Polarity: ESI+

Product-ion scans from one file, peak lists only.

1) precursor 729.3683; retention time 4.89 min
very strong at m/z 729.3636; 501.2292.
strong at m/z 653.8990; 631.1418; 514.1554; 489.2970; 469.2052; 213.1892; 149.0963; 138.0626; 119.0855; 97.0289; 85.0292; 81.8955; 69.0219.

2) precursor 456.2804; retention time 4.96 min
very strong at m/z 456.2804.

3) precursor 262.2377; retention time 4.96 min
very strong at m/z 262.2378.

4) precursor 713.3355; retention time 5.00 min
very strong at m/z 713.3355.

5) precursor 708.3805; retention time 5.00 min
very strong at m/z 708.3809.

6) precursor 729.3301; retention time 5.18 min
very strong at m/z 729.3303.

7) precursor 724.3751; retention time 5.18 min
very strong at m/z 724.3754.

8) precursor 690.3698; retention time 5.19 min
very strong at m/z 690.3700.

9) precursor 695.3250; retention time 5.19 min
very strong at m/z 695.3252.

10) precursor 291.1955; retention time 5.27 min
very strong at m/z 291.1955.
weak at m/z 287.2007.

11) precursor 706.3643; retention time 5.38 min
very strong at m/z 706.3647.

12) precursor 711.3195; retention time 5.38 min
very strong at m/z 711.3198.

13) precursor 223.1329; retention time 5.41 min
very strong at m/z 223.1329.

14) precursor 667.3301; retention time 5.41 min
very strong at m/z 667.3301.

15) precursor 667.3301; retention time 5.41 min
very strong at m/z 667.3318.
strong at m/z 469.2029; 439.1928.
medium at m/z 369.9291; 352.1712; 135.1163; 107.0866; 83.0503; 79.0547; 73.0292; 69.0341.

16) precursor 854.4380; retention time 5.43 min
very strong at m/z 854.4380.

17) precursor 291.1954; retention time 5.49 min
very strong at m/z 291.1954.

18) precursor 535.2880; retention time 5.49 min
very strong at m/z 535.2880.

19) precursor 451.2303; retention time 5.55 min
very strong at m/z 451.2303.

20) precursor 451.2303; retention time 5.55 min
very strong at m/z 451.2299.
medium at m/z 395.1649.
weak at m/z 370.4539; 130.1130; 74.0998.

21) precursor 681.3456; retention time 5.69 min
very strong at m/z 681.3456.

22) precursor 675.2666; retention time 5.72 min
very strong at m/z 675.2668.

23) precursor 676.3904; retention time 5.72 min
very strong at m/z 676.3901.
weak at m/z 675.3856.

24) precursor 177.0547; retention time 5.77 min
very strong at m/z 177.0547.

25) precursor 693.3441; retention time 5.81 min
very strong at m/z 693.3431.

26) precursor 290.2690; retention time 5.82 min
very strong at m/z 290.2690.

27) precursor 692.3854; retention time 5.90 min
very strong at m/z 692.3857.
weak at m/z 688.3889.

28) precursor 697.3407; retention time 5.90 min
very strong at m/z 697.3408.

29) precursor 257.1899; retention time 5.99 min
very strong at m/z 257.1899.

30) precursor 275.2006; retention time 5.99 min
very strong at m/z 275.2006.

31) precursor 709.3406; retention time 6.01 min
very strong at m/z 709.3406.

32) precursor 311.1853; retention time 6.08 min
very strong at m/z 311.1853.

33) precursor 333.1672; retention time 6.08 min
very strong at m/z 333.1671.

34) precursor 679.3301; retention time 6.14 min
very strong at m/z 679.3301.

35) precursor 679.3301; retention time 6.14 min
very strong at m/z 679.3295.
strong at m/z 467.1858; 453.2080; 97.0287; 93.0699; 85.0286.
medium at m/z 281.9931; 255.1827; 225.2306; 215.2019; 132.8904; 91.0395; 74.0832; 69.0339; 67.0551.

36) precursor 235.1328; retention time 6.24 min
very strong at m/z 235.1329.
weak at m/z 234.1344.

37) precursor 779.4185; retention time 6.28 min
very strong at m/z 779.4186.

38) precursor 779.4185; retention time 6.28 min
very strong at m/z 779.4148; 469.2040.
strong at m/z 590.7357; 225.7871; 184.0729; 105.0707; 81.0445; 81.0341; 74.0824.

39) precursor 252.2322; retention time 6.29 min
very strong at m/z 252.2322.

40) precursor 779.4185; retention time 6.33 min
very strong at m/z 779.4186.

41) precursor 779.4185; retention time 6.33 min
very strong at m/z 779.4188.
strong at m/z 551.2814; 469.2027; 85.0291; 81.0705; 81.0341; 67.0550; 61.0291.
medium at m/z 59.9686.

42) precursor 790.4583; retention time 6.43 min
very strong at m/z 790.4585.

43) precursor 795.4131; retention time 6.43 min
very strong at m/z 795.4135.

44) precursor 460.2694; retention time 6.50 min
very strong at m/z 460.2693.

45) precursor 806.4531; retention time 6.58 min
very strong at m/z 806.4532.

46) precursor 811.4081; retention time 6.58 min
very strong at m/z 811.4083.

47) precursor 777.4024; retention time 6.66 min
very strong at m/z 777.4023.

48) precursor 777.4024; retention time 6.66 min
very strong at m/z 777.4017; 469.2068; 184.0732.
strong at m/z 603.2871; 578.5924; 433.3919; 406.7764; 351.3958; 302.6813; 85.0290.

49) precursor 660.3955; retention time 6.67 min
very strong at m/z 660.3955.

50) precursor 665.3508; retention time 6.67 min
very strong at m/z 665.3508.

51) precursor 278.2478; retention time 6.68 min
very strong at m/z 278.2479.

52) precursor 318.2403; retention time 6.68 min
very strong at m/z 318.2403.

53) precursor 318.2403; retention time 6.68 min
very strong at m/z 318.2404.
weak at m/z 236.9630; 187.9508; 66.0508.

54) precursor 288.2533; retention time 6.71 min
very strong at m/z 288.2533.

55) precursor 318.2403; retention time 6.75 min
very strong at m/z 318.2404.

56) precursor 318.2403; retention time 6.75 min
very strong at m/z 318.2403.
weak at m/z 215.9618; 150.1031.

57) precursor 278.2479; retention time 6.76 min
very strong at m/z 278.2479.

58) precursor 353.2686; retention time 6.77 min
very strong at m/z 353.2686.

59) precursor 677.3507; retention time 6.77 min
very strong at m/z 677.3502.

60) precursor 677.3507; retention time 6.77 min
very strong at m/z 677.3474.
medium at m/z 453.2076; 357.6679; 353.2685; 325.7443; 312.1258; 97.0286; 93.0702; 72.0150.

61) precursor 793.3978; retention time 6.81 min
very strong at m/z 793.3981.

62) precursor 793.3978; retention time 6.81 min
very strong at m/z 793.3879; 385.1815; 301.0905.
strong at m/z 415.8751; 218.1691; 185.0434; 80.0960; 67.0552.

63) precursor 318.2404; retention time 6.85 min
very strong at m/z 318.2403.
